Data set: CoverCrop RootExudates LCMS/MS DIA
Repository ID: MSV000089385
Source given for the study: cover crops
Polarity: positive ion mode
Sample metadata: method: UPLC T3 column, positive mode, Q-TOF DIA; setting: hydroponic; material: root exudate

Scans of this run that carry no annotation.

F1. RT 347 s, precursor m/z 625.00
Masse 84.960, Int. 969
Masse 114.092, Int. 1660
Masse 252.175, Int. 1130
Masse 256.074, Int. 1027
Masse 284.068, Int. 1484
Masse 285.075, Int. 1022
Masse 301.071, Int. 7759
Masse 302.075, Int. 1196
Masse 312.063, Int. 1812
Masse 315.178, Int. 4224
Masse 330.074, Int. 1382
Masse 345.097, Int. 10000
Masse 346.101, Int. 1851
Masse 367.079, Int. 6562
Masse 368.082, Int. 1013
Masse 423.235, Int. 960
Masse 442.246, Int. 2184
Masse 463.288, Int. 1492
Masse 475.252, Int. 1600
Masse 519.278, Int. 1234
Masse 575.892, Int. 1140
Masse 607.165, Int. 1604

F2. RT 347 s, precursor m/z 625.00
Masse 84.960, Int. 639
Masse 114.091, Int. 1161
Masse 252.176, Int. 718
Masse 256.074, Int. 952
Masse 284.068, Int. 1604
Masse 285.076, Int. 1075
Masse 301.071, Int. 2494
Masse 312.063, Int. 1866
Masse 313.069, Int. 740
Masse 315.178, Int. 2944
Masse 330.074, Int. 1395
Masse 345.097, Int. 10000
Masse 346.101, Int. 1835
Masse 367.079, Int. 7886
Masse 368.083, Int. 1416
Masse 423.235, Int. 810
Masse 442.246, Int. 913
Masse 453.339, Int. 648
Masse 463.288, Int. 1118
Masse 475.251, Int. 914
Masse 519.277, Int. 1548
Masse 575.894, Int. 757

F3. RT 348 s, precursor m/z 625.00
Masse 114.092, Int. 947
Masse 221.129, Int. 535
Masse 242.057, Int. 518
Masse 256.073, Int. 966
Masse 284.068, Int. 1594
Masse 285.075, Int. 1065
Masse 299.092, Int. 703
Masse 301.072, Int. 1056
Masse 303.207, Int. 787
Masse 312.063, Int. 1943
Masse 313.069, Int. 766
Masse 315.178, Int. 2018
Masse 330.074, Int. 1412
Masse 345.097, Int. 10000
Masse 346.101, Int. 1814
Masse 367.079, Int. 8301
Masse 368.083, Int. 1559
Masse 423.235, Int. 635
Masse 442.245, Int. 601
Masse 463.288, Int. 1029
Masse 519.278, Int. 2185
Masse 575.892, Int. 519

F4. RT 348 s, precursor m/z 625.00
Masse 114.092, Int. 948
Masse 221.129, Int. 1064
Masse 242.058, Int. 612
Masse 256.073, Int. 974
Masse 284.068, Int. 1782
Masse 285.075, Int. 1136
Masse 299.092, Int. 1318
Masse 303.207, Int. 1687
Masse 312.063, Int. 1913
Masse 313.069, Int. 756
Masse 315.178, Int. 1779
Masse 330.074, Int. 1431
Masse 345.097, Int. 10000
Masse 346.101, Int. 1823
Masse 367.079, Int. 9121
Masse 368.083, Int. 1556
Masse 423.235, Int. 598
Masse 442.246, Int. 684
Masse 463.289, Int. 1126
Masse 519.278, Int. 2725
Masse 520.282, Int. 607
Masse 604.334, Int. 729

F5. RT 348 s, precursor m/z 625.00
Masse 114.091, Int. 1090
Masse 221.129, Int. 2238
Masse 256.073, Int. 986
Masse 283.061, Int. 894
Masse 284.068, Int. 1742
Masse 285.075, Int. 1144
Masse 299.092, Int. 2465
Masse 303.207, Int. 3506
Masse 312.063, Int. 1853
Masse 313.070, Int. 770
Masse 315.178, Int. 1754
Masse 330.073, Int. 1324
Masse 345.097, Int. 10000
Masse 346.101, Int. 1809
Masse 367.079, Int. 8232
Masse 368.082, Int. 1542
Masse 425.249, Int. 861
Masse 442.245, Int. 1387
Masse 463.288, Int. 1482
Masse 519.278, Int. 3203
Masse 604.334, Int. 1682
Masse 604.836, Int. 905

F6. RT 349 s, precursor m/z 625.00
Masse 114.092, Int. 1952
Masse 139.051, Int. 1522
Masse 221.129, Int. 5322
Masse 222.130, Int. 1440
Masse 283.060, Int. 1670
Masse 284.068, Int. 2200
Masse 299.092, Int. 5210
Masse 303.207, Int. 8613
Masse 304.210, Int. 1576
Masse 312.063, Int. 1687
Masse 315.179, Int. 2338
Masse 345.098, Int. 10000
Masse 346.101, Int. 1802
Masse 367.079, Int. 7783
Masse 425.251, Int. 2668
Masse 442.246, Int. 3950
Masse 442.747, Int. 1643
Masse 463.288, Int. 2703
Masse 513.138, Int. 1478
Masse 519.278, Int. 3330
Masse 604.335, Int. 5161
Masse 604.836, Int. 2568

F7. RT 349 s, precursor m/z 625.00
Masse 114.092, Int. 1851
Masse 133.088, Int. 1589
Masse 139.050, Int. 1724
Masse 221.129, Int. 6226
Masse 222.129, Int. 1964
Masse 283.061, Int. 1499
Masse 284.068, Int. 1345
Masse 299.092, Int. 5029
Masse 303.207, Int. 10000
Masse 304.211, Int. 1947
Masse 315.179, Int. 1858
Masse 345.097, Int. 4673
Masse 367.079, Int. 3025
Masse 425.251, Int. 4583
Masse 442.246, Int. 5850
Masse 442.747, Int. 2230
Masse 463.287, Int. 2664
Masse 513.138, Int. 2018
Masse 519.278, Int. 1980
Masse 604.335, Int. 8354
Masse 604.836, Int. 4407
Masse 605.339, Int. 1683

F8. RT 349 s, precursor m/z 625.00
Masse 114.092, Int. 2096
Masse 133.088, Int. 1986
Masse 139.050, Int. 1698
Masse 221.129, Int. 6064
Masse 222.129, Int. 2256
Masse 265.108, Int. 1356
Masse 299.092, Int. 3892
Masse 303.207, Int. 10000
Masse 304.211, Int. 1956
Masse 345.097, Int. 1843
Masse 425.251, Int. 7300
Masse 426.255, Int. 1509
Masse 442.246, Int. 6987
Masse 442.748, Int. 2710
Masse 463.287, Int. 2820
Masse 479.154, Int. 1707
Masse 499.252, Int. 1316
Masse 513.137, Int. 3069
Masse 519.279, Int. 1423
Masse 604.335, Int. 9536
Masse 604.836, Int. 5137
Masse 605.337, Int. 1890

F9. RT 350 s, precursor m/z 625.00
Masse 114.092, Int. 1976
Masse 133.088, Int. 1942
Masse 139.051, Int. 1216
Masse 149.024, Int. 1255
Masse 221.129, Int. 4534
Masse 222.130, Int. 1997
Masse 265.108, Int. 1594
Masse 299.093, Int. 2382
Masse 303.207, Int. 7515
Masse 304.210, Int. 1316
Masse 365.193, Int. 1407
Masse 425.251, Int. 10000
Masse 426.255, Int. 2102
Masse 442.246, Int. 6646
Masse 442.748, Int. 2727
Masse 463.287, Int. 2678
Masse 479.153, Int. 2250
Masse 513.137, Int. 3716
Masse 519.277, Int. 1594
Masse 604.335, Int. 7109
Masse 604.836, Int. 3708
Masse 605.339, Int. 1439

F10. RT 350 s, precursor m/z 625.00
Masse 114.092, Int. 1840
Masse 133.088, Int. 1234
Masse 207.066, Int. 1050
Masse 221.129, Int. 2460
Masse 222.130, Int. 1229
Masse 246.244, Int. 1561
Masse 252.175, Int. 1208
Masse 265.108, Int. 1694
Masse 303.207, Int. 3823
Masse 365.121, Int. 1049
Masse 365.193, Int. 1459
Masse 425.251, Int. 10000
Masse 426.254, Int. 2255
Masse 442.246, Int. 4551
Masse 442.748, Int. 2012
Masse 463.288, Int. 2220
Masse 479.153, Int. 2495
Masse 513.137, Int. 3096
Masse 519.279, Int. 1941
Masse 575.893, Int. 1071
Masse 604.335, Int. 3357
Masse 604.837, Int. 1727

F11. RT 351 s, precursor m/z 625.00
Masse 84.960, Int. 1241
Masse 114.092, Int. 2303
Masse 133.087, Int. 1093
Masse 149.024, Int. 1317
Masse 207.066, Int. 1509
Masse 221.129, Int. 1549
Masse 246.243, Int. 2839
Masse 252.175, Int. 1180
Masse 265.107, Int. 2343
Masse 303.207, Int. 2341
Masse 365.195, Int. 1757
Masse 425.251, Int. 10000
Masse 426.254, Int. 2118
Masse 442.247, Int. 3318
Masse 442.747, Int. 1287
Masse 463.287, Int. 2455
Masse 464.261, Int. 1667
Masse 479.153, Int. 3430
Masse 513.137, Int. 2969
Masse 519.278, Int. 2981
Masse 575.892, Int. 1155
Masse 604.334, Int. 1965

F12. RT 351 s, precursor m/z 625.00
Masse 84.960, Int. 1787
Masse 114.092, Int. 3088
Masse 149.024, Int. 2013
Masse 201.047, Int. 1356
Masse 207.066, Int. 2336
Masse 221.128, Int. 1304
Masse 246.243, Int. 4648
Masse 252.175, Int. 1855
Masse 265.108, Int. 3669
Masse 279.094, Int. 1387
Masse 303.207, Int. 1431
Masse 365.194, Int. 2323
Masse 425.251, Int. 10000
Masse 426.254, Int. 1898
Masse 442.245, Int. 2290
Masse 463.288, Int. 3105
Masse 464.260, Int. 4065
Masse 464.761, Int. 1465
Masse 479.153, Int. 5513
Masse 513.137, Int. 2710
Masse 519.278, Int. 4827
Masse 575.893, Int. 1609

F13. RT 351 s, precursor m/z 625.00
Masse 84.960, Int. 2981
Masse 114.092, Int. 5259
Masse 149.024, Int. 4009
Masse 151.040, Int. 2605
Masse 201.047, Int. 2686
Masse 207.066, Int. 3528
Masse 246.243, Int. 7222
Masse 252.174, Int. 3425
Masse 265.107, Int. 5684
Masse 279.094, Int. 2546
Masse 363.143, Int. 2072
Masse 365.194, Int. 3477
Masse 425.251, Int. 10000
Masse 426.255, Int. 1980
Masse 463.288, Int. 3855
Masse 464.260, Int. 9722
Masse 464.761, Int. 4087
Masse 475.251, Int. 2104
Masse 479.153, Int. 8638
Masse 513.138, Int. 2615
Masse 519.278, Int. 7681
Masse 575.894, Int. 2747

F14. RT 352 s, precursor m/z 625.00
Masse 84.960, Int. 3013
Masse 114.092, Int. 5498
Masse 149.024, Int. 3850
Masse 151.040, Int. 3086
Masse 201.047, Int. 2136
Masse 207.066, Int. 3311
Masse 221.076, Int. 2316
Masse 234.128, Int. 2561
Masse 246.244, Int. 4436
Masse 252.175, Int. 3760
Masse 265.108, Int. 5298
Masse 279.094, Int. 2211
Masse 363.142, Int. 2369
Masse 365.194, Int. 2759
Masse 425.251, Int. 4717
Masse 463.288, Int. 2979
Masse 464.260, Int. 10000
Masse 464.761, Int. 3909
Masse 475.251, Int. 2368
Masse 479.153, Int. 7939
Masse 519.278, Int. 6167
Masse 575.893, Int. 2219

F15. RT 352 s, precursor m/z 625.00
Masse 84.960, Int. 3411
Masse 114.092, Int. 6147
Masse 149.024, Int. 5415
Masse 151.039, Int. 4155
Masse 201.048, Int. 2927
Masse 207.066, Int. 4324
Masse 234.128, Int. 3523
Masse 246.243, Int. 3213
Masse 252.176, Int. 5498
Masse 257.082, Int. 3049
Masse 265.108, Int. 7261
Masse 279.095, Int. 3313
Masse 285.078, Int. 3040
Masse 313.072, Int. 3567
Masse 363.142, Int. 4292
Masse 425.252, Int. 3076
Masse 437.343, Int. 4363
Masse 464.260, Int. 9507
Masse 464.762, Int. 3640
Masse 479.153, Int. 10000
Masse 493.300, Int. 2917
Masse 519.278, Int. 4763

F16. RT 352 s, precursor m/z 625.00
Masse 84.960, Int. 3013
Masse 114.092, Int. 6460
Masse 149.023, Int. 5439
Masse 151.039, Int. 5586
Masse 201.047, Int. 2468
Masse 207.066, Int. 4111
Masse 234.129, Int. 2803
Masse 252.175, Int. 4802
Masse 257.082, Int. 4375
Masse 265.107, Int. 7168
Masse 279.093, Int. 2690
Masse 285.076, Int. 3997
Masse 313.071, Int. 3999
Masse 363.141, Int. 4700
Masse 419.332, Int. 3169
Masse 437.341, Int. 8101
Masse 455.351, Int. 3835
Masse 464.258, Int. 5259
Masse 479.152, Int. 10000
Masse 493.298, Int. 3555
Masse 519.278, Int. 3232
Masse 613.372, Int. 3652

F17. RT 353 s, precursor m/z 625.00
Masse 84.960, Int. 2727
Masse 114.092, Int. 5386
Masse 135.045, Int. 2603
Masse 149.024, Int. 5479
Masse 151.040, Int. 6055
Masse 190.027, Int. 2803
Masse 207.066, Int. 4111
Masse 252.175, Int. 4058
Masse 257.082, Int. 5088
Masse 265.108, Int. 6948
Masse 285.077, Int. 4602
Masse 313.071, Int. 4126
Masse 315.087, Int. 2605
Masse 363.142, Int. 4773
Masse 419.331, Int. 3416
Masse 437.341, Int. 8745
Masse 455.352, Int. 4209
Masse 464.259, Int. 2937
Masse 479.153, Int. 10000
Masse 493.301, Int. 2600
Masse 519.278, Int. 2554
Masse 613.373, Int. 4248

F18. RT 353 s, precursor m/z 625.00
Masse 84.960, Int. 2898
Masse 114.092, Int. 5068
Masse 133.088, Int. 3252
Masse 135.045, Int. 2888
Masse 149.024, Int. 5874
Masse 151.040, Int. 6997
Masse 190.027, Int. 2922
Masse 207.066, Int. 4001
Masse 252.175, Int. 4519
Masse 257.082, Int. 5513
Masse 265.108, Int. 6636
Masse 285.076, Int. 5005
Masse 313.072, Int. 4946
Masse 315.087, Int. 9209
Masse 363.143, Int. 5620
Masse 419.331, Int. 2981
Masse 437.341, Int. 8374
Masse 455.352, Int. 4475
Masse 464.259, Int. 3442
Masse 479.153, Int. 10000
Masse 519.277, Int. 3367
Masse 613.371, Int. 4041

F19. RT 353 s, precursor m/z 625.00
Masse 84.960, Int. 1519
Masse 114.092, Int. 2433
Masse 133.087, Int. 1743
Masse 149.023, Int. 2255
Masse 151.040, Int. 2942
Masse 190.027, Int. 1278
Masse 207.066, Int. 1777
Masse 252.175, Int. 2112
Masse 257.081, Int. 2214
Masse 265.108, Int. 2683
Masse 285.076, Int. 2076
Masse 300.064, Int. 2778
Masse 313.071, Int. 1926
Masse 315.087, Int. 10000
Masse 316.090, Int. 1423
Masse 363.142, Int. 2693
Masse 437.342, Int. 3115
Masse 455.351, Int. 1437
Masse 464.259, Int. 2959
Masse 479.153, Int. 3826
Masse 519.278, Int. 1963
Masse 613.372, Int. 1594

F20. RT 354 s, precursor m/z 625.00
Masse 84.960, Int. 991
Masse 114.092, Int. 1663
Masse 133.087, Int. 1167
Masse 148.052, Int. 1028
Masse 149.024, Int. 1395
Masse 151.039, Int. 1372
Masse 207.066, Int. 965
Masse 252.176, Int. 1230
Masse 257.082, Int. 828
Masse 265.108, Int. 1210
Masse 285.077, Int. 856
Masse 300.064, Int. 3118
Masse 315.087, Int. 10000
Masse 316.090, Int. 1621
Masse 363.142, Int. 1262
Masse 437.341, Int. 1060
Masse 439.357, Int. 883
Masse 464.259, Int. 3271
Masse 464.760, Int. 1290
Masse 479.153, Int. 1851
Masse 519.278, Int. 1617
Masse 563.304, Int. 1165

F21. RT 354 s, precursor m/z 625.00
Masse 84.960, Int. 804
Masse 114.091, Int. 1500
Masse 133.087, Int. 1080
Masse 148.052, Int. 1086
Masse 149.024, Int. 859
Masse 151.040, Int. 820
Masse 207.066, Int. 889
Masse 252.175, Int. 940
Masse 265.108, Int. 981
Masse 281.128, Int. 790
Masse 300.063, Int. 3035
Masse 315.087, Int. 10000
Masse 316.090, Int. 1764
Masse 425.249, Int. 740
Masse 439.359, Int. 685
Masse 464.259, Int. 5962
Masse 464.761, Int. 2544
Masse 465.262, Int. 776
Masse 479.153, Int. 1449
Masse 519.277, Int. 1194
Masse 563.303, Int. 3152
Masse 564.308, Int. 791

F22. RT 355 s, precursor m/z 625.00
Masse 84.960, Int. 1212
Masse 114.092, Int. 2146
Masse 133.087, Int. 1216
Masse 148.052, Int. 1037
Masse 149.024, Int. 962
Masse 201.047, Int. 991
Masse 252.174, Int. 1177
Masse 265.108, Int. 1499
Masse 279.094, Int. 950
Masse 281.129, Int. 1174
Masse 300.063, Int. 2874
Masse 315.086, Int. 10000
Masse 316.090, Int. 1541
Masse 425.251, Int. 1134
Masse 464.259, Int. 8774
Masse 464.761, Int. 3850
Masse 465.264, Int. 1320
Masse 479.153, Int. 1769
Masse 507.314, Int. 1005
Masse 519.279, Int. 1259
Masse 563.304, Int. 6113
Masse 564.306, Int. 1548

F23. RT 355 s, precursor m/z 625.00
Masse 84.960, Int. 1519
Masse 114.092, Int. 2966
Masse 133.087, Int. 1348
Masse 149.024, Int. 1417
Masse 201.047, Int. 1376
Masse 207.066, Int. 1191
Masse 252.175, Int. 1462
Masse 265.107, Int. 1587
Masse 279.093, Int. 1313
Masse 281.129, Int. 1260
Masse 300.063, Int. 1831
Masse 315.087, Int. 7104
Masse 406.305, Int. 1499
Masse 425.251, Int. 1724
Masse 464.259, Int. 10000
Masse 464.761, Int. 4492
Masse 465.262, Int. 1556
Masse 479.154, Int. 2188
Masse 507.313, Int. 1393
Masse 557.164, Int. 2422
Masse 563.304, Int. 7925
Masse 564.307, Int. 1903

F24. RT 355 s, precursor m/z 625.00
Masse 84.960, Int. 1949
Masse 114.092, Int. 3779
Masse 133.087, Int. 1853
Masse 149.024, Int. 2078
Masse 201.047, Int. 1758
Masse 252.175, Int. 2661
Masse 265.108, Int. 1605
Masse 279.095, Int. 1564
Masse 315.087, Int. 4224
Masse 317.066, Int. 1842
Masse 369.153, Int. 1646
Masse 406.304, Int. 2100
Masse 425.251, Int. 2455
Masse 464.259, Int. 10000
Masse 464.761, Int. 3926
Masse 465.260, Int. 1606
Masse 479.153, Int. 2261
Masse 486.270, Int. 2111
Masse 507.315, Int. 1793
Masse 557.163, Int. 6343
Masse 563.304, Int. 7324
Masse 564.307, Int. 1809

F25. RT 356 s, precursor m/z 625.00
Masse 84.960, Int. 2341
Masse 114.091, Int. 3706
Masse 133.086, Int. 1650
Masse 149.024, Int. 2168
Masse 201.047, Int. 2065
Masse 207.066, Int. 1702
Masse 252.175, Int. 3306
Masse 279.094, Int. 1951
Masse 315.087, Int. 1964
Masse 317.068, Int. 1771
Masse 363.141, Int. 1522
Masse 369.152, Int. 2184
Masse 389.249, Int. 1812
Masse 425.252, Int. 2188
Masse 439.358, Int. 1522
Masse 464.259, Int. 5845
Masse 464.760, Int. 2184
Masse 486.272, Int. 3665
Masse 507.313, Int. 1958
Masse 557.163, Int. 10000
Masse 558.167, Int. 2393
Masse 563.305, Int. 4116

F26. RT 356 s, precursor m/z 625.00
Masse 84.960, Int. 1777
Masse 114.092, Int. 2920
Masse 133.086, Int. 1165
Masse 149.024, Int. 1847
Masse 201.047, Int. 1556
Masse 252.175, Int. 2300
Masse 279.094, Int. 1459
Masse 317.184, Int. 1787
Masse 363.141, Int. 1331
Masse 369.152, Int. 2050
Masse 389.251, Int. 1782
Masse 425.250, Int. 1730
Masse 427.266, Int. 1224
Masse 464.260, Int. 2009
Masse 475.250, Int. 1115
Masse 486.271, Int. 4189
Masse 486.774, Int. 1785
Masse 507.314, Int. 1770
Masse 519.277, Int. 1715
Masse 557.163, Int. 10000
Masse 558.166, Int. 2544
Masse 563.305, Int. 1350

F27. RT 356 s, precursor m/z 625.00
Masse 84.960, Int. 1340
Masse 91.054, Int. 821
Masse 114.092, Int. 2207
Masse 133.087, Int. 1111
Masse 149.024, Int. 1318
Masse 201.047, Int. 1009
Masse 252.175, Int. 1593
Masse 279.096, Int. 1066
Masse 317.184, Int. 1793
Masse 347.270, Int. 858
Masse 363.141, Int. 1065
Masse 369.153, Int. 1179
Masse 389.251, Int. 1511
Masse 425.250, Int. 1460
Masse 427.265, Int. 1125
Masse 475.250, Int. 1137
Masse 486.272, Int. 2927
Masse 486.773, Int. 1234
Masse 507.314, Int. 1740
Masse 519.277, Int. 2002
Masse 557.163, Int. 10000
Masse 558.167, Int. 2593

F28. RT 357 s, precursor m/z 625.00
Masse 84.960, Int. 939
Masse 91.055, Int. 667
Masse 114.092, Int. 1648
Masse 133.087, Int. 812
Masse 149.023, Int. 852
Masse 201.047, Int. 715
Masse 252.175, Int. 1031
Masse 279.095, Int. 751
Masse 317.183, Int. 1281
Masse 347.270, Int. 812
Masse 363.143, Int. 860
Masse 369.151, Int. 557
Masse 389.250, Int. 1396
Masse 425.251, Int. 905
Masse 427.264, Int. 756
Masse 475.251, Int. 1122
Masse 486.271, Int. 1461
Masse 486.774, Int. 679
Masse 507.313, Int. 1305
Masse 519.277, Int. 1891
Masse 557.163, Int. 10000
Masse 558.166, Int. 2681

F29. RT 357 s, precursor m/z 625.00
Masse 84.960, Int. 755
Masse 91.055, Int. 536
Masse 114.092, Int. 1294
Masse 133.086, Int. 783
Masse 149.024, Int. 771
Masse 201.047, Int. 615
Masse 252.175, Int. 720
Masse 279.094, Int. 601
Masse 317.184, Int. 765
Masse 347.270, Int. 649
Masse 363.142, Int. 654
Masse 389.251, Int. 1554
Masse 425.249, Int. 780
Masse 427.265, Int. 736
Masse 453.337, Int. 503
Masse 471.347, Int. 498
Masse 475.251, Int. 1040
Masse 486.271, Int. 810
Masse 507.313, Int. 1167
Masse 519.277, Int. 1412
Masse 557.163, Int. 10000
Masse 558.166, Int. 2620

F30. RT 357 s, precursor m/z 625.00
Masse 84.960, Int. 766
Masse 91.055, Int. 584
Masse 114.091, Int. 1205
Masse 133.087, Int. 826
Masse 149.024, Int. 703
Masse 201.047, Int. 579
Masse 252.175, Int. 676
Masse 279.094, Int. 576
Masse 315.088, Int. 1621
Masse 363.142, Int. 592
Masse 389.251, Int. 2336
Masse 425.250, Int. 741
Masse 427.265, Int. 979
Masse 453.338, Int. 763
Masse 471.347, Int. 710
Masse 475.251, Int. 1129
Masse 486.272, Int. 660
Masse 507.314, Int. 1273
Masse 513.137, Int. 527
Masse 519.278, Int. 1135
Masse 557.163, Int. 10000
Masse 558.166, Int. 2524
